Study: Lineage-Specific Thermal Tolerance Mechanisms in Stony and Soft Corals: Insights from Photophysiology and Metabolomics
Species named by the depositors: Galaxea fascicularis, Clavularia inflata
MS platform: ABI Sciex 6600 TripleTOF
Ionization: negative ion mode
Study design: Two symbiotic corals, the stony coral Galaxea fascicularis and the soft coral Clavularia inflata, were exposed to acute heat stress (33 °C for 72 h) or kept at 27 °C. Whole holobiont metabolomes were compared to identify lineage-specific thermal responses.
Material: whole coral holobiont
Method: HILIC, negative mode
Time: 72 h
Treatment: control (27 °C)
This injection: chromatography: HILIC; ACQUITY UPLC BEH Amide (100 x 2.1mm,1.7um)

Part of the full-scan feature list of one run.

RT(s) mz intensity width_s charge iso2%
187 603.346 6.1e3 7 1 -
187 1150.880 5.6e3 3 - -
187 659.369 5.2e3 5 1 -
187 1136.829 5.1e3 3 - -
187 638.398 3.9e3 4 - -
187 182.083 3.8e3 5 - -
187 635.338 3.6e3 4 - -
187 626.350 3.4e3 4 - -
187 164.071 2.8e3 4 - -
187 666.369 2.6e3 4 - -
187 1145.718 2.5e3 3 - -
187 612.300 2.5e3 3 - -
187 614.294 2.4e3 6 - -
187 794.326 2.4e3 3 - -
188 571.385 4.4e4 4 - -
188 557.333 3.9e4 4 - -
188 1077.775 3.5e4 3 1 21
188 710.406 2.7e4 4 1 25
188 696.353 2.7e4 4 1 -
188 726.383 2.1e4 4 1 19
188 597.358 2.0e4 5 1 17
188 636.344 2.0e4 3 - -
188 409.233 1.7e4 4 1 -
188 650.398 1.5e4 3 1 -
188 143.070 1.4e4 4 - -
188 423.285 1.3e4 4 1 -
188 975.643 1.1e4 4 1 -
188 255.232 1.1e4 80 1 -
188 229.155 1.1e4 4 - -
188 537.326 1.0e4 3 - -
188 551.379 9.7e3 3 - -
188 552.580 9.3e3 3 1 -
188 633.334 8.8e3 5 - -
188 160.024 7.8e3 3 - -
188 1061.709 7.3e3 3 1 -
188 918.616 6.2e3 3 1 -
188 1039.681 5.3e3 3 1 45
188 239.091 4.9e3 10 - -
188 686.377 4.4e3 4 1 -
188 566.586 4.3e3 5 1 -
188 652.451 4.1e3 3 - -
188 405.276 3.3e3 4 - -
188 435.248 3.2e3 5 - -
188 1053.731 3.1e3 3 - -
188 648.386 3.0e3 4 - -
189 492.343 2.6e4 4 1 -
189 168.065 1.5e4 7 - -
189 413.274 1.5e4 11 1 -
189 989.688 1.4e4 4 1 15
189 975.704 7.2e3 3 - -
189 671.475 7.0e3 4 1 -
189 283.263 6.8e3 45 - -
189 271.226 5.5e3 4 - -
189 741.373 5.2e3 3 - -
189 574.312 4.8e3 3 - -
189 320.116 4.3e3 3 - -
189 138.055 4.0e3 4 - -
189 210.087 3.6e3 3 - -
189 1025.697 3.2e3 4 - -
189 504.301 3.1e3 3 - -
189 233.153 2.4e3 52 - -
189 588.328 2.4e3 5 - -
189 228.097 2.3e3 3 - -
189 961.659 3.3e4 3 1 17
189 975.483 3.1e4 4 1 55
189 443.284 1.6e4 8 1 -
189 1047.727 1.0e4 3 - -
189 921.495 8.3e3 4 1 -
189 1003.505 7.9e3 4 - -
189 562.304 5.5e3 4 1 44
189 421.270 4.7e3 6 - -
189 582.191 4.2e3 3 - -
189 942.518 4.2e3 5 - -
189 564.362 3.3e3 3 - -
189 221.081 3.1e3 5 - -
189 973.696 3.1e3 3 - -
189 412.217 2.9e3 6 - -
189 449.246 2.7e3 11 - -
189 450.195 2.5e3 4 - -
189 881.467 2.3e3 7 - -
189 479.260 2.2e3 8 - -
190 999.525 2.0e4 6 1 21
190 667.283 1.8e4 6 1 39
190 243.133 9.6e3 3 - -
190 382.144 5.5e3 5 - -
190 706.434 5.2e3 3 - -
190 319.150 4.7e3 4 - -
190 358.197 4.7e3 3 - -
190 780.339 3.6e3 4 - -
190 658.327 3.1e3 7 - -
190 419.166 2.6e3 3 - -
190 674.309 2.2e3 8 - -
191 208.119 2.0e4 4 - -
191 876.607 8.9e3 4 1 -
191 631.307 8.8e3 6 1 -
191 562.346 5.7e3 3 - -
191 1163.723 4.5e3 4 - -
191 997.670 4.5e3 4 - -
191 800.492 3.4e3 3 - -
191 395.254 3.7e4 5 1 -
191 622.364 3.7e4 5 1 -
191 538.646 2.6e4 4 1 -
191 523.347 1.8e4 5 1 -
191 638.333 7.7e3 8 - -
191 1103.716 3.9e3 3 - -
192 526.345 4.3e4 4 - -
192 527.345 2.6e4 4 - -
192 552.358 8.3e3 4 - -
192 377.245 7.6e3 4 - -
192 496.300 6.1e3 6 - -
192 685.422 2.7e3 5 - -
192 264.053 4.1e4 5 1 4
192 941.513 1.6e4 7 - -
192 945.661 1.2e4 5 1 -
192 464.846 6.4e3 5 - -
192 435.136 6.1e3 3 - -
192 780.348 5.6e3 6 - -
192 624.418 5.6e3 3 - -
192 1098.632 4.2e3 2 - -
192 1055.731 4.1e3 3 - -
192 344.218 4.0e3 6 - -
192 1179.699 3.9e3 5 - -
192 148.007 3.8e3 3 - -
192 157.122 3.5e3 76 - -
192 416.165 3.2e3 4 - -
192 764.369 3.2e3 4 - -
193 538.347 3.2e4 4 1 -
193 1002.501 2.0e4 3 1 22
193 624.315 1.9e4 3 - -
193 452.277 1.8e4 2 1 -
193 548.323 1.7e4 3 1 -
193 608.337 1.6e4 4 1 38
193 143.070 1.4e4 4 - -
193 919.645 1.4e4 3 1 -
193 933.661 1.0e4 3 1 -
193 422.190 9.6e3 4 1 -
193 461.240 6.3e3 5 - -
193 500.304 6.0e3 5 - -
193 694.303 4.7e3 4 - -
193 159.092 4.5e3 4 - -
193 551.305 3.8e3 4 - -
193 564.296 3.6e3 3 - -
193 706.307 3.5e3 3 1 -
193 339.166 3.5e3 6 - -
193 470.298 3.4e3 6 - -
193 364.184 3.3e3 4 - -
193 463.249 3.2e3 6 - -
193 467.260 2.7e3 6 - -
193 215.032 2.3e3 7 - -
194 429.268 1.5e4 4 1 -
194 484.310 1.1e4 3 1 -
194 399.258 1.1e4 6 1 -
194 450.253 8.3e3 5 - -
194 169.007 6.4e3 4 - -
194 406.163 5.9e3 3 - -
194 750.449 5.7e3 4 1 -
194 622.299 5.5e3 4 1 -
194 684.424 5.3e3 4 - -
194 546.310 4.8e3 4 - -
194 606.321 4.2e3 3 - -
194 514.320 4.2e3 5 - -
194 334.059 4.1e3 4 - -
194 259.038 4.0e3 4 - -
194 497.267 3.9e3 6 - -
194 547.305 3.8e3 4 - -
194 476.268 3.7e3 3 - -
194 492.264 3.7e3 3 - -
194 344.036 3.2e3 4 - -
194 415.186 3.2e3 5 - -
194 413.237 3.2e3 4 - -
194 556.292 2.7e3 6 - -
194 606.392 2.7e3 4 - -
194 690.332 2.5e3 3 - -
194 557.320 2.2e3 4 - -
194 955.498 2.2e3 8 - -
194 414.190 2.2e3 4 - -
194 452.310 2.8e4 3 1 -
194 483.254 5.7e3 4 - -
195 671.510 7.8e3 4 1 -
195 169.062 2.6e3 4 - -
196 512.332 2.0e4 4 1 -
196 520.291 1.5e4 4 1 21
196 652.368 1.3e4 5 1 -
196 349.076 1.1e4 3 1 -
196 468.270 7.8e3 4 1 -
196 678.275 4.8e3 4 1 -
196 498.148 4.7e3 6 1 -
196 436.906 3.2e3 3 - -
196 460.276 3.0e3 4 - -
196 657.494 3.4e4 4 1 -
196 373.101 2.2e4 22 1 -
196 596.283 1.7e4 3 1 13
196 580.305 1.3e4 4 1 29
196 433.242 8.3e3 6 1 -
196 877.598 6.8e3 3 1 -
196 536.264 4.1e3 4 - -
196 371.144 3.5e3 3 - -
196 561.288 2.8e3 6 - -
196 558.271 2.7e3 5 - -
196 496.246 2.4e3 4 - -
196 396.162 2.3e3 6 - -
196 385.243 2.3e3 10 - -
197 306.118 1.5e4 4 1 -
197 308.148 1.2e4 3 - -
197 147.029 7.7e3 13 - -
197 250.143 3.1e3 122 - -
197 438.097 2.6e3 4 - -
197 226.081 7.9e3 5 1 16
197 116.929 5.3e3 37 - -
197 611.305 4.2e3 5 1 -
198 243.195 4.0e3 4 - -
198 299.004 2.3e3 38 - -
199 311.036 1.0e4 4 1 -
199 190.035 8.9e3 3 - -
199 761.352 3.2e3 5 - -
199 305.018 2.3e3 8 - -
199 388.160 2.8e3 9 1 -
199 374.145 2.6e3 8 - -
200 785.392 2.9e4 4 1 13
200 725.371 2.2e4 4 1 9
200 788.370 7.9e3 4 1 13
200 537.161 4.1e3 8 - -
200 241.180 3.8e3 6 - -
200 229.019 2.9e3 6 - -
201 605.135 2.4e3 8 1 32
201 621.113 2.2e3 9 - -
201 236.066 1.1e4 4 - -
201 236.991 9.6e3 49 - -
201 545.127 3.0e3 8 - -
202 229.180 2.5e4 3 1 -
202 343.035 1.4e4 48 - -
202 227.066 5.4e3 3 - -
202 327.068 5.1e3 3 - -
202 432.293 3.5e3 3 - -
202 403.066 3.4e3 3 - -
202 261.027 3.4e3 5 - -
202 127.051 2.4e3 4 - -
202 345.000 2.2e3 3 - -
202 328.283 2.2e3 3 - -
203 417.296 2.5e3 5 - -
204 264.035 4.4e3 3 - -
204 280.012 4.3e3 3 - -
204 283.027 3.1e3 48 - -
204 302.026 2.7e3 49 - -
204 788.358 2.3e3 5 - -
204 122.024 1.8e4 3 1 -
204 677.367 1.5e4 4 1 -
204 78.035 5.8e3 3 - -
204 354.030 3.8e3 4 - -
204 180.030 3.3e3 34 - -
204 237.992 2.3e3 24 - -
205 325.106 3.2e4 3 1 -
205 713.390 3.1e4 5 1 -
205 912.600 2.1e4 4 1 22
205 740.364 6.8e3 5 1 13
205 745.360 6.3e3 4 1 15
205 563.305 5.8e3 5 1 -
205 108.020 3.9e3 6 - -
205 168.032 3.8e3 3 - -
205 867.488 3.1e3 4 1 -
205 204.026 2.7e3 46 - -
205 748.336 2.4e3 3 1 -
206 399.258 2.8e4 5 1 -
206 653.370 2.8e4 5 1 13
206 716.363 1.3e4 5 1 14
206 689.346 6.8e3 3 1 36
206 360.014 6.7e3 48 - -
206 462.254 6.5e3 5 1 -
206 972.622 5.1e3 3 1 -
206 436.096 4.3e3 21 - -
206 796.369 3.0e3 4 - -
206 975.599 2.9e3 3 - -
206 435.234 2.6e3 3 - -
206 821.373 2.3e3 3 - -
206 731.345 4.3e4 4 1 -
206 671.324 3.9e4 4 1 -
206 652.363 2.5e4 4 - -
206 672.405 9.2e3 5 - -
206 831.330 6.3e3 4 1 25
206 308.148 5.0e3 8 - -
206 528.337 4.8e3 3 - -
206 558.135 2.8e3 8 - -
206 457.143 2.8e3 6 1 -
206 470.295 2.2e3 4 - -
207 711.372 3.0e4 4 1 -
207 651.355 2.4e4 4 - -
207 755.332 1.5e4 4 1 29
207 714.352 1.5e4 2 1 -
207 707.301 9.7e3 3 1 -
207 202.071 8.7e3 3 - -
207 815.360 6.3e3 4 1 25
207 699.354 6.1e3 4 1 -
207 687.332 6.0e3 3 1 -
207 771.309 5.9e3 4 1 24
207 719.345 5.1e3 4 1 35
207 762.344 3.1e3 4 - -
207 303.023 2.8e3 35 - -
207 275.086 2.8e3 3 - -
207 753.317 2.7e3 4 1 -
207 330.201 2.4e3 4 - -
208 243.043 4.2e4 3 1 4
208 265.146 1.3e4 35 1 -
208 216.032 7.6e3 3 - -
208 759.374 6.7e3 8 1 -
208 344.038 6.1e3 16 - -
208 345.034 5.5e3 48 - -
208 640.399 4.4e3 4 1 -
208 170.045 3.8e3 3 - -
208 385.241 3.0e3 5 - -
208 649.338 9.9e3 5 1 -
208 214.071 5.7e3 3 - -
209 241.082 1.0e4 4 1 -
209 297.191 4.6e3 5 - -
209 465.207 4.8e3 3 - -
209 241.118 2.2e3 7 - -
210 707.345 3.5e4 4 1 -
210 647.324 2.4e4 5 1 -
210 685.358 1.0e4 4 1 -
210 625.339 6.9e3 4 1 -
210 138.019 3.5e3 166 - -
211 514.321 7.9e3 6 1 -
211 683.300 3.2e3 4 1 -
211 375.993 2.2e3 46 - -
211 361.011 6.1e3 49 - -
211 223.028 5.5e3 14 - -
212 485.258 2.9e4 5 1 4
212 224.103 8.4e3 8 - -
212 179.039 5.6e3 12 - -
212 173.012 5.1e3 50 - -
212 705.329 3.7e3 4 - -
212 645.307 2.7e3 5 1 -
212 415.251 2.7e3 11 - -
212 517.000 2.4e3 38 1 -
213 231.061 2.0e4 3 1 -
213 344.059 1.5e4 4 - -
213 362.070 1.5e4 4 1 -
213 250.037 2.2e3 5 - -
213 202.026 3.2e4 57 - -
213 359.012 2.8e4 49 - -
213 394.160 1.2e4 5 1 -
213 196.027 8.8e3 3 - -
213 349.150 5.1e3 8 - -
213 318.996 2.4e3 26 - -
214 730.412 5.2e3 5 1 7
214 220.995 6.1e3 50 - -
214 157.034 4.1e3 49 - -
215 203.023 2.7e4 51 - -
215 374.990 1.7e4 49 - -
215 301.025 7.5e3 49 - -
215 317.002 7.4e3 48 - -
215 254.077 4.3e3 5 - -
215 210.087 3.6e3 8 - -
216 261.027 1.8e4 3 1 4
216 790.519 9.0e3 4 1 -
217 182.048 1.2e4 4 1 -
217 550.193 6.8e3 5 1 -
217 858.499 2.3e3 3 - -
218 226.118 2.7e3 5 - -
218 202.986 3.4e3 4 - -
218 187.009 2.9e3 4 - -
219 136.076 3.0e3 4 - -
219 150.041 2.4e3 4 - -
220 451.191 9.2e3 3 1 -
220 129.018 7.1e3 4 - -
220 408.185 4.1e3 2 - -
220 174.016 3.2e3 4 - -
220 243.043 2.7e3 5 - -
221 670.264 4.3e3 4 1 -
221 371.227 2.6e3 11 - -
221 654.286 5.2e3 5 1 24
221 344.036 4.7e3 26 - -
221 415.254 2.9e3 21 - -
221 238.037 2.3e3 4 - -
221 565.323 2.3e3 4 1 -
222 687.319 1.0e4 4 1 -
222 747.338 3.6e3 4 1 14
222 594.276 2.6e3 5 1 -
223 557.327 4.3e4 5 1 5
223 705.328 1.4e4 3 1 21
223 570.279 3.9e3 5 1 -
223 729.308 5.1e3 3 1 -
223 805.303 3.2e3 4 1 -
223 710.296 2.9e3 3 - -
223 703.314 2.2e3 6 1 -
224 61.989 2.7e4 67 - -
224 643.284 1.8e4 3 1 -
224 645.298 9.5e3 4 1 -
224 292.125 5.6e3 4 1 -
224 318.995 2.5e3 5 - -
224 280.048 2.5e3 3 - -
225 229.129 4.0e4 3 1 -
225 155.093 4.1e3 3 - -
226 792.500 7.4e3 3 1 -
226 219.174 3.1e3 83 - -
226 552.326 9.9e3 4 1 -
227 599.315 6.1e3 3 1 -
227 219.004 5.5e3 49 - -
227 385.243 2.4e3 6 - -
228 550.310 5.9e3 5 1 -
228 231.061 2.5e4 5 1 -
